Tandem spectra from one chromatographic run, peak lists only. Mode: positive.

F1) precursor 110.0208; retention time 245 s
87.0056:100 95.0132:47 96.0082:99 97.0072:37 98.0178:37 99.0120:42

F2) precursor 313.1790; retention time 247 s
139.8954:14 193.1209:17 195.1245:18 197.1287:22 211.1138:33 229.2246:14 237.1249:20 238.1690:17
242.0968:17 248.2484:17 263.0996:18 267.1684:100 268.1727:56 270.2001:14 278.1622:14 286.8057:14
305.0996:15 311.2974:19

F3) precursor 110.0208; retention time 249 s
77.9986:24 86.0122:23 87.0054:62 95.0130:25 96.0045:28 97.0258:8 99.0121:100

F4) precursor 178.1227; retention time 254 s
86.9722:6 100.9923:8 119.0507:9 130.9988:6 137.0190:5 149.0227:8 159.0208:6 163.0284:11
166.0664:8 167.0124:6 173.0397:8 178.1246:100

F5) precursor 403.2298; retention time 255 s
146.9960:7 147.0764:8 188.9528:7 223.1297:13 259.0410:7 263.0153:9 270.8333:8 276.1603:7
314.8845:7 319.2055:7 331.2107:58 344.1769:7 347.1767:8 351.2264:11 355.6569:7 380.2640:8
401.1860:7 403.2291:100

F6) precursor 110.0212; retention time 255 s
77.0034:18 87.0047:100 96.0025:16 99.0135:33 101.8766:10

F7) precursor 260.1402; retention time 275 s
95.0910:10 131.9671:9 145.1047:13 147.1141:9 182.9839:12 184.9908:14 193.1220:10 196.1106:11
198.0809:10 219.0506:9 220.9748:12 223.0474:15 231.0263:13 231.1158:13 249.1494:12 251.1351:13
253.2465:16 260.1417:100

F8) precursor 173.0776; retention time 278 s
84.9572:10 86.9410:8 88.0134:10 100.0339:9 109.0271:9 114.0918:11 120.9027:8 124.9548:6
126.9997:10 129.0693:7 131.9472:9 132.0073:6 149.0141:14 149.9420:18 150.0133:9 169.0191:9
169.9514:7 173.0766:100

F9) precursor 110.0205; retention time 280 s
78.0005:15 80.9883:13 87.0054:100 88.0055:15 89.9414:10 95.0124:18 95.8698:19 95.9285:13
96.1079:8 99.0044:14 102.0848:9

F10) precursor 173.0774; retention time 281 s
86.0057:13 109.0993:14 112.0335:18 113.9629:12 118.9816:12 121.0057:17 130.9927:15 132.0042:38
147.0363:14 148.9997:12 149.9403:41 150.0152:25 155.9745:18 161.0500:16 167.9446:16 168.0249:14
171.0573:12 173.0769:100

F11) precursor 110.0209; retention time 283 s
87.0050:45 88.9499:12 96.0099:57 99.0154:100

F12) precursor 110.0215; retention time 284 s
78.0011:27 86.0068:25 87.0041:100 90.0092:37 96.8790:18 97.0957:16 98.0140:46

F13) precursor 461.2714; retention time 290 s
150.0523:14 161.0244:10 177.0500:10 188.0316:11 202.0843:10 224.0003:12 238.9913:10 246.1321:11
253.0378:12 299.9506:14 307.2066:10 316.8745:10 338.1910:10 375.1595:13 389.2508:38 393.2715:14
417.2499:18 461.2694:100

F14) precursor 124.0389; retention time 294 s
80.0511:4 124.0392:100

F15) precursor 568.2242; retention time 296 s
161.1332:10 373.2671:8 393.2119:18 394.2112:9 411.2220:82 412.2250:17 429.2322:39 430.2362:14
447.2419:32 448.2404:11 465.2531:16 491.1754:12 509.1860:16 527.2007:57 528.1919:20 545.2076:100
546.2179:31 565.3178:10

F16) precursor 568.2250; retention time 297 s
355.2585:20 393.2096:42 411.2191:58 412.2283:17 429.2285:52 430.2322:9 447.1893:10 447.2408:48
448.2368:17 469.2879:10 509.1921:13 527.1999:48 528.1606:11 528.2044:29 545.2103:100 546.1925:11
546.2227:16 547.2092:16

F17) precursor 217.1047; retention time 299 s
87.0459:11 132.9928:7 133.9256:7 141.0930:12 142.9514:9 150.9660:13 170.1076:8 173.9901:8
175.9945:5 193.0426:7 193.1357:11 194.1429:4 199.1169:7 202.1402:23 217.1042:100

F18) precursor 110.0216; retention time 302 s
87.0051:100 88.0049:16 105.0107:23 105.8775:13 108.0148:7 108.1113:7 108.1383:10

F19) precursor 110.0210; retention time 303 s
77.9994:44 82.9989:28 87.0047:100 96.0025:29 97.0061:25 98.0092:45 99.0127:94

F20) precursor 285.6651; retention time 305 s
168.0802:15 178.0995:21 183.0877:15 206.1157:66 215.1196:65 224.1234:100 233.1310:59 236.1378:14
242.1358:76 243.1351:18 251.1416:72 253.7855:13 254.1507:40 258.2144:15 260.1456:64 263.1490:29
272.1565:84 283.1633:14

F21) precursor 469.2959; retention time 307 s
161.1357:22 337.2540:25 355.2624:82 410.2596:69 410.7618:31 412.2226:27 419.2608:64 428.2754:35
429.2268:49 430.2368:34 431.2852:53 446.2802:45 446.7778:22 447.2411:100 457.7920:59 458.2873:25
465.2546:53 466.2697:25

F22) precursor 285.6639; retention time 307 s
83.0881:39 135.1195:23 147.1151:26 185.0872:23 187.1024:26 192.1133:27 214.1246:22 215.1150:31
218.1283:26 224.1257:100 233.1256:96 242.1320:72 243.1321:32 254.1440:41 260.1485:34 263.1565:27
274.1601:35 283.1617:52

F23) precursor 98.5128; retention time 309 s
87.0043:100 95.0022:57 96.0099:42

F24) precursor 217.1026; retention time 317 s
131.0016:8 158.0089:8 159.0934:9 174.9602:8 177.0065:5 189.0723:5 192.9688:8 193.1326:8
193.9789:8 195.0134:20 200.0782:9 200.1743:12 210.9558:7 217.1049:100

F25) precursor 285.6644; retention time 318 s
179.0402:10 189.1717:10 190.0955:11 197.1055:11 206.1142:39 215.1210:58 216.1183:19 219.0671:10
224.1239:100 225.1319:15 233.1307:66 242.1353:27 251.1377:23 254.1436:29 260.1455:18 263.1486:82
272.1534:100 274.1584:51

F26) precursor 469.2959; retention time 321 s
355.2634:12 373.2746:15 410.2637:7 411.2202:7 429.2292:18 430.2314:7 431.2806:29 437.2773:49
437.7766:18 446.2771:100 446.7820:58 447.2423:66 448.2494:15 448.7796:20 449.2786:12 457.7888:11
465.2536:21 467.2659:7

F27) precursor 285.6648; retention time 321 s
144.0580:8 164.0795:9 197.1090:12 206.0775:10 206.1217:12 207.1095:8 215.1215:39 224.1240:100
233.1264:40 242.1374:37 245.1401:9 251.1421:16 254.1477:16 260.1458:14 263.1533:37 267.9896:9
272.1482:18 274.1528:14

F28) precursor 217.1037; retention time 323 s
88.9541:11 130.0230:5 139.0122:11 149.0120:8 150.0150:4 155.9515:9 178.9960:7 192.9835:6
193.9977:6 195.0099:6 207.0326:10 207.1040:13 217.1042:100

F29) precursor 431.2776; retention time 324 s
159.1156:4 177.1109:4 195.0392:4 201.0730:4 219.9022:3 254.9788:4 261.1437:4 303.0834:4
307.7111:4 318.0636:4 319.1588:4 352.1663:3 355.2539:8 401.2425:3 429.1808:5 429.2582:7
429.2947:5 431.2753:100

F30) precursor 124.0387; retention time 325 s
121.0467:6 124.0387:100

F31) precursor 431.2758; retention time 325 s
120.0808:13 156.0844:19 157.0969:12 182.0708:14 221.0844:17 235.0674:12 279.0123:15 294.9356:17
300.9294:18 334.1513:13 352.7030:14 364.8687:13 389.2686:17 412.2115:17 414.3063:19 417.8679:16
429.2618:66 431.2699:100

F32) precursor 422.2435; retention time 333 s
130.0645:100 131.0722:16 137.0957:7 180.0997:17 209.1320:8 239.1370:7 270.1063:7 270.9580:7
293.1828:77 295.1190:9 305.1785:19 321.2372:7 340.2284:8 358.0746:7 369.2421:9 387.2493:14
405.2559:37 422.2459:15

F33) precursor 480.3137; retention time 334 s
75.0275:71 92.0523:70 155.0469:20 159.1166:24 195.1220:21 197.1299:22 334.9344:21 337.2520:37
400.9250:21 405.1807:25 428.2832:24 429.3105:30 434.3274:33 446.3074:61 447.3254:42 464.3204:82
465.3224:43 480.3078:100

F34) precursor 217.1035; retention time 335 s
89.9624:10 102.9888:9 130.0596:12 149.0103:9 156.0913:10 160.0396:8 176.0256:7 176.9734:12
176.9992:11 190.9874:10 193.1321:22 194.0031:10 194.9861:11 195.0123:21 211.0073:7 217.1042:100

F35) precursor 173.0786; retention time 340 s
84.9610:19 130.0448:9 131.0254:10 131.9715:10 132.9597:9 149.9471:12 150.0163:9 154.9706:9
167.0083:12 167.9481:10 173.0779:100

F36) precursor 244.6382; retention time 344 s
79.0517:9 106.9414:11 140.1035:8 197.0995:10 198.1346:9 199.1465:8 200.1513:8 206.1174:14
210.1091:9 215.0652:11 217.0783:13 224.1238:100 225.1070:10 227.7647:9 231.0745:9 233.1297:69
234.1289:17 242.1365:84

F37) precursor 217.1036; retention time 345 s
98.9776:13 99.0031:6 100.9436:15 121.0262:9 142.0177:10 163.1449:11 167.0231:11 169.9482:9
175.9857:14 176.9475:5 183.0185:12 193.1329:11 215.0858:10 217.1039:100

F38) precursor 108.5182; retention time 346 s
86.6557:5 87.0020:11 89.5067:8 94.0173:8 96.0094:32 98.5130:100 105.5317:9

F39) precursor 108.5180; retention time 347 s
87.0042:100 93.0198:61 96.0063:31 98.0184:52

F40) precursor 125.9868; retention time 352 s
84.9608:100 100.0286:9 112.9813:12 115.9631:10 125.9843:6

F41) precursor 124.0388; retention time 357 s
109.9420:3 124.0395:100

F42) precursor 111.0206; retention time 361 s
75.0130:26 85.9401:16 87.0064:100 88.0242:43 96.0103:37 97.0095:21 98.0113:17 99.0137:17
111.0210:15

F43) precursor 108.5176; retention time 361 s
87.0048:82 89.5077:15 96.0091:11 97.5152:13 98.4709:14 98.5128:100 98.7132:4 107.0166:12

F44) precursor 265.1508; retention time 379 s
91.0552:35 170.0911:33 176.1439:33 177.0835:31 194.0719:33 194.1081:32 197.0877:59 214.1007:32
215.0416:35 215.1137:33 224.1264:49 237.1041:31 243.1207:32 245.1392:52 246.1353:31 249.0171:38
254.1493:100 263.1414:41

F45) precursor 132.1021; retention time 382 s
86.0972:100 87.1013:6 110.0227:12 112.0244:8 132.1040:74

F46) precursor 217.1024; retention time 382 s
121.9913:5 129.0254:10 133.9333:6 139.9971:11 151.9387:7 157.0929:8 165.0081:10 174.9547:8
174.9907:7 176.0959:9 178.1053:6 210.9808:8 213.0096:5 217.1051:100

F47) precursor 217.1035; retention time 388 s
74.9338:8 109.1017:8 117.9554:9 131.0027:13 133.9267:15 135.9154:10 147.9440:8 151.9781:8
162.0210:12 174.9875:12 185.1014:12 194.9870:20 195.0156:21 197.0126:15 199.0950:15 210.9733:10
213.0088:10 217.1012:100

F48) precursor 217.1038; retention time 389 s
133.9387:12 151.0161:11 151.9198:11 170.9935:8 174.1296:10 175.9891:6 177.0034:22 177.9717:10
191.9977:14 192.8962:8 195.0130:9 197.0206:9 206.1303:13 217.1059:100

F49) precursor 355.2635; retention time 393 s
138.8980:64 140.9955:95 168.0922:71 169.0661:62 179.0762:64 186.9191:71 219.1384:64 240.1390:83
241.0381:62 247.0981:62 249.1273:69 251.1969:69 297.0070:62 298.9150:81 303.1780:100 311.9549:71
353.1602:64 353.2104:95

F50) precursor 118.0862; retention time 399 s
95.0333:8 118.0871:100

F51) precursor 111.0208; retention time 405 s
77.9996:9 79.9966:15 83.9567:12 87.0050:100 88.0051:13 88.0236:47 89.0141:15 93.0237:20
96.0111:15 97.0113:69 97.0282:37 98.9559:11 99.0134:58 100.0124:24 106.0136:25 109.0184:21
111.0219:14

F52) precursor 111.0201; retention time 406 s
78.9988:11 87.0058:100 88.0069:30 90.0107:22 91.0242:11 96.0106:37 97.0074:50 100.0131:27
100.0353:13 100.0979:11 106.0135:39 109.0172:14

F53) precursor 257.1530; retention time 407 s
107.0880:18 154.9834:8 170.0758:16 177.0030:10 177.0785:13 184.0922:16 197.0999:9 209.9812:9
219.1337:9 223.0288:8 223.7846:10 225.1326:93 226.1309:11 234.1388:100 237.1446:23 243.0899:12
246.1485:44 255.1545:8

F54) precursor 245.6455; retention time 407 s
93.0738:14 123.0463:14 124.0848:25 156.0708:16 157.0700:13 161.0712:15 189.0895:16 192.0717:15
194.0731:15 206.1050:13 207.1189:28 208.1363:17 221.0588:14 225.1301:48 234.1366:100 237.1406:14
238.1451:18 243.1401:17

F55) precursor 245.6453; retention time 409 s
93.0675:27 107.0886:27 115.0555:18 133.0391:14 158.0788:20 160.1240:14 170.0789:18 187.0794:16
191.9862:16 197.1054:23 204.1100:17 207.1186:33 224.9331:17 225.1341:78 234.1362:100 235.1071:15
237.1431:32 243.1439:29

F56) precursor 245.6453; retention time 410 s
81.0711:24 98.9772:14 107.0826:22 121.0409:21 131.0495:18 148.8639:19 152.0949:26 155.0817:26
161.1368:28 170.0774:34 171.1192:20 175.0302:17 177.0813:21 190.0986:16 191.0855:15 225.1320:78
233.1310:29 234.1385:100

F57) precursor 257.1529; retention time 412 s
133.1019:44 149.1301:25 158.0887:27 175.0891:21 182.0596:27 191.9733:21 204.1103:21 207.1203:34
223.1261:25 225.1338:34 231.0988:25 233.1258:96 234.1389:100 235.1310:28 237.1392:38 244.1487:22
245.1324:23 246.1486:69

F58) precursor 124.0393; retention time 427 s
80.0514:5 124.0389:100

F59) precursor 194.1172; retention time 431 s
99.9885:6 133.0820:4 135.0455:27 135.0945:7 137.1220:8 137.9217:8 153.0889:6 153.9761:7
164.9878:11 171.0323:7 172.9484:9 194.1149:100

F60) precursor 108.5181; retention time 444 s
86.0603:6 86.5067:5 87.0070:14 88.5110:14 89.5079:20 98.5132:100 100.2148:4 105.5239:9
106.5199:7 108.5202:10

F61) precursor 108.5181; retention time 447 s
78.0013:26 87.0083:100 95.0109:34 96.0116:53 96.0285:36 97.0122:28 105.0225:21

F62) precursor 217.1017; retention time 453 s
90.9786:35 110.9110:27 133.9308:25 135.9231:21 140.9943:30 151.9395:100 156.8972:26 163.9813:14
170.9708:44 171.1428:33 175.9907:26 176.9526:18 192.9844:29 197.9866:24 205.1049:40 210.9224:26
211.0281:23 213.0331:25

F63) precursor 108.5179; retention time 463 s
85.0065:29 87.0050:100 89.9055:23 95.0186:35 98.0157:29

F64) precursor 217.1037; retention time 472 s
131.0006:8 133.9311:11 150.9658:4 152.9355:9 162.1012:14 171.9450:8 173.9792:8 176.9459:10
190.9883:7 192.9037:7 192.9678:8 210.9262:6 210.9797:11 217.1032:100

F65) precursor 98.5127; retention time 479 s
78.0019:17 82.9989:17 85.9924:18 87.0052:25 88.0082:23 96.0087:100 97.0104:29

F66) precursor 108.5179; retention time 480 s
87.0048:100 89.9503:12 90.9477:15 96.0085:48 97.0109:21

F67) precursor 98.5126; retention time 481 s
86.0056:97 87.0053:84 97.0111:100

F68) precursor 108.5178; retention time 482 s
87.0049:100 95.0099:45 95.0300:40 96.0116:46 98.0129:76

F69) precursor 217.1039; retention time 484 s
97.1013:10 102.0670:8 127.0744:11 131.0028:8 133.9314:35 151.9424:16 174.9573:9 175.0384:16
175.9544:21 176.9559:12 176.9764:13 192.9624:12 193.0204:14 194.9825:12 217.1031:100

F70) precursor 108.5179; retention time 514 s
87.0072:100 90.9062:48 96.0119:45 98.0138:40

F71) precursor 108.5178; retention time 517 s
78.0003:51 86.0077:37 87.0072:100 96.0092:29 105.0280:37

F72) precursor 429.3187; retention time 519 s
80.9434:9 85.0274:9 124.9963:7 139.1090:8 143.0018:9 294.9613:8 295.2066:9 296.0517:8
339.2265:9 357.1999:10 360.7564:10 367.1537:9 369.2260:8 370.9702:8 373.1932:8 407.8174:9
421.9668:8 429.3166:100

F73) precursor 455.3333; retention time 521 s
122.0950:8 181.0235:7 195.0856:9 232.9841:14 246.0978:8 270.9102:8 282.1721:9 295.1891:8
318.1388:8 336.0797:11 338.1880:12 369.3862:12 372.1118:8 394.8322:8 408.0272:10 434.3368:10
453.7998:8 455.3361:100

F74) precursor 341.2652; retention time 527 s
140.0743:9 158.0231:9 167.9212:6 195.0126:6 199.0134:6 202.9761:6 203.1190:6 218.9219:6
220.0070:7 236.9316:12 242.9265:7 248.9618:6 267.8443:7 270.9291:6 279.9221:9 303.1618:6
323.2119:9 341.2678:100

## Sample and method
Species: Mus musculus
Instrument: maXis
Preparation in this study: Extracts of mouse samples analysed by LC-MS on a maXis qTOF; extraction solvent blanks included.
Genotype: wild type
Model: MUP-uPA
Data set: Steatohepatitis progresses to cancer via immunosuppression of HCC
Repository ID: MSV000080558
